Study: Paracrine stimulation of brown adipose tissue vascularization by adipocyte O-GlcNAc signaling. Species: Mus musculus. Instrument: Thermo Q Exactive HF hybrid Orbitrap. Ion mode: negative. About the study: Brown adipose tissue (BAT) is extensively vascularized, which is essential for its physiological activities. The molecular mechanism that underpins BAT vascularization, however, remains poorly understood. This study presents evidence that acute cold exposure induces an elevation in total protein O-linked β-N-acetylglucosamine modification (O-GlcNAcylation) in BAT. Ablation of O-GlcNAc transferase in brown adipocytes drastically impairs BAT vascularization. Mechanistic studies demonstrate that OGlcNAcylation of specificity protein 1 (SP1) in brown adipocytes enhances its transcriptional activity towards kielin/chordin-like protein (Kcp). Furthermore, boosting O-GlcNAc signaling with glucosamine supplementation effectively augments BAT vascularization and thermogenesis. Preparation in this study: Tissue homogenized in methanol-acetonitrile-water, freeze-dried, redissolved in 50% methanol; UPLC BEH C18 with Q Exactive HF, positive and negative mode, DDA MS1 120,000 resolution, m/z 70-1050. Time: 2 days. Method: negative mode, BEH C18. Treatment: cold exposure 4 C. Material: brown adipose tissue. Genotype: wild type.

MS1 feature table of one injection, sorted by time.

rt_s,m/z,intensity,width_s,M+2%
505,328.213,1.3e4,2,-
506,308.223,7.6e4,3,-
506,354.229,6.8e4,4,-
506,371.219,6.2e4,3,-
506,94.925,2.7e4,162,-
506,110.976,2.5e5,4,-
506,165.979,2.1e5,4,8
506,102.957,1.7e5,163,-
506,219.984,1.6e5,5,-
506,115.921,1.1e5,123,-
506,295.137,1.1e5,3,-
506,344.200,1.0e5,3,30
506,378.226,1.0e5,3,-
506,288.953,1.0e5,38,-
506,220.965,8.7e4,64,-
506,346.215,8.4e4,3,37
506,104.954,5.4e4,157,-
506,260.958,5.3e4,25,-
506,221.981,4.9e4,5,-
506,328.945,4.8e4,25,-
506,157.012,4.1e4,60,-
506,373.234,4.0e4,3,-
506,337.238,3.9e4,3,-
506,395.216,3.5e4,3,-
506,446.213,3.4e4,3,-
506,152.978,3.0e4,119,-
506,348.231,2.8e4,9,-
506,99.006,2.5e4,25,-
506,206.970,2.3e4,5,-
506,115.021,1.9e4,7,-
506,396.933,1.9e4,24,-
506,127.015,1.9e4,107,-
506,77.561,1.9e4,3,-
506,300.950,1.8e4,17,-
506,368.197,1.8e4,3,-
506,514.200,1.6e4,3,-
506,192.971,1.4e4,47,-
507,265.181,1.8e5,3,-
507,356.940,5.2e4,37,-
507,306.174,3.8e4,3,-
507,381.226,3.0e4,3,-
507,210.937,2.1e4,68,-
507,349.215,2.1e4,3,-
507,254.917,1.7e4,38,-
508,348.143,1.2e5,3,-
508,331.153,5.5e4,3,-
508,439.354,1.4e4,3,-
508,361.238,1.3e5,4,-
508,326.158,8.0e4,5,-
508,459.202,2.9e4,4,-
508,255.196,2.4e4,11,-
508,445.143,1.3e4,4,-
509,309.168,9.1e4,5,-
509,377.156,2.9e4,5,-
509,305.176,2.6e4,7,-
509,255.088,2.1e4,11,-
509,299.139,1.8e4,5,-
510,456.308,8.1e4,4,-
510,439.318,4.8e4,4,-
510,429.289,3.0e4,4,36
511,307.191,3.9e4,8,-
511,256.192,3.6e4,3,-
511,377.266,3.4e4,3,-
511,330.174,1.5e4,3,-
512,360.275,1.8e5,3,-
512,350.247,9.5e4,3,34
512,170.944,2.2e4,71,-
512,91.022,2.2e4,2,-
512,320.190,2.1e4,4,-
512,359.207,1.9e4,3,-
512,320.234,1.7e4,3,-
512,313.078,5.6e4,3,-
512,468.308,2.0e4,5,-
512,346.912,2.0e4,38,-
512,115.997,1.6e4,39,-
513,315.254,5.2e4,4,-
513,277.181,2.7e4,4,-
514,267.196,1.3e5,3,-
514,243.196,2.4e5,3,-
514,283.137,1.5e5,3,4
514,285.207,5.3e4,4,-
514,370.206,2.3e4,3,-
514,311.184,1.8e4,3,-
514,351.125,1.6e4,3,-
514,299.223,1.4e4,4,-
514,346.260,1.3e4,3,-
515,293.212,1.5e5,4,-
515,309.207,7.2e4,3,-
515,229.181,6.5e4,3,-
515,294.953,2.6e4,223,-
515,362.941,2.5e4,37,-
515,336.231,2.2e4,3,-
515,314.233,1.5e4,4,-
515,459.202,8.4e4,3,-
515,270.207,7.6e4,5,-
515,449.173,5.8e4,3,36
515,465.219,3.1e4,3,-
515,291.196,2.8e4,10,-
515,492.238,2.3e4,3,-
515,429.243,2.1e4,3,-
515,475.248,1.6e4,2,-
516,341.100,4.7e4,3,-
516,333.205,3.6e4,3,-
516,281.212,2.6e4,3,-
516,483.311,5.7e4,2,-
516,335.223,4.0e4,4,-
516,308.223,2.3e4,4,-
516,363.215,2.1e4,3,-
516,354.229,1.9e4,4,-
516,344.200,1.5e4,2,-
517,501.300,5.8e4,4,-
517,529.316,2.4e4,2,-
517,455.316,2.1e4,2,-
517,374.255,1.5e4,3,-
518,377.156,1.8e5,3,-
518,299.139,1.4e5,3,29
518,221.155,1.2e5,3,-
518,445.143,8.2e4,3,-
518,483.369,8.2e4,2,-
518,505.350,6.7e4,2,-
518,491.354,6.1e4,2,-
518,367.127,3.4e4,3,-
518,313.183,3.3e4,3,-
518,399.138,3.0e4,3,-
518,181.160,3.0e4,3,-
518,353.194,2.8e4,3,-
518,435.114,2.5e4,3,-
518,513.130,2.4e4,3,-
518,467.125,2.1e4,3,-
518,277.157,2.1e4,3,-
518,394.146,1.9e4,2,-
518,287.183,1.7e4,2,-
518,293.194,1.5e4,3,-
519,240.928,1.9e4,19,-
519,350.228,1.6e4,5,-
519,338.234,1.4e4,3,-
519,177.165,2.9e5,3,-
519,289.142,3.3e4,3,-
519,306.132,1.5e4,2,-
520,356.244,4.2e4,5,-
520,346.215,2.6e4,4,-
520,358.260,8.4e4,4,-
520,197.155,8.1e4,5,-
520,247.170,7.9e4,3,-
520,348.231,3.4e4,4,-
520,449.173,2.3e4,3,-
520,492.273,1.9e4,4,-
520,265.142,1.8e4,3,-
521,387.286,2.7e4,3,-
521,257.212,1.6e4,3,-
521,360.275,2.4e5,3,-
521,350.247,1.3e5,3,29
521,324.218,1.1e5,3,-
521,370.223,4.5e4,3,-
521,360.195,4.5e4,3,-
521,377.266,4.5e4,3,-
521,278.924,3.4e4,37,-
521,340.249,3.0e4,3,-
521,424.928,2.4e4,36,-
521,330.220,2.0e4,4,-
521,387.213,1.6e4,2,-
522,271.228,3.4e5,3,-
522,238.932,3.7e4,38,-
522,306.919,3.1e4,37,-
522,339.215,2.2e4,3,-
522,362.192,1.9e4,2,-
522,209.155,1.8e4,3,-
522,305.943,1.7e4,110,-
522,363.254,2.3e4,2,-
523,269.212,1.4e5,3,-
523,197.963,3.0e4,72,-
523,540.272,2.5e4,7,-
524,315.254,2.8e5,3,-
524,337.238,5.7e4,5,-
524,312.254,4.5e4,2,-
524,383.242,2.2e4,3,-
524,470.323,8.3e4,3,-
524,453.333,5.5e4,3,-
524,443.304,3.6e4,3,-
524,569.288,2.6e4,3,-
524,354.229,1.8e4,4,-
524,344.200,1.8e4,3,-
525,256.228,2.3e5,4,-
525,392.203,2.4e4,3,-
525,341.206,2.1e4,4,-
525,351.254,2.1e4,3,-
525,372.239,1.9e4,4,-
525,460.190,1.7e4,3,-
526,385.199,1.1e5,3,-
526,402.190,5.1e4,3,-
526,354.174,4.2e4,3,-
526,453.187,3.9e4,4,-
526,375.171,2.1e4,3,-
526,353.189,1.9e4,3,-
526,79.304,1.7e4,3,-
526,146.983,1.4e4,54,-
526,521.173,1.4e4,3,-
526,327.265,1.4e4,3,-
526,309.153,8.1e4,12,-
526,356.190,3.9e4,2,-
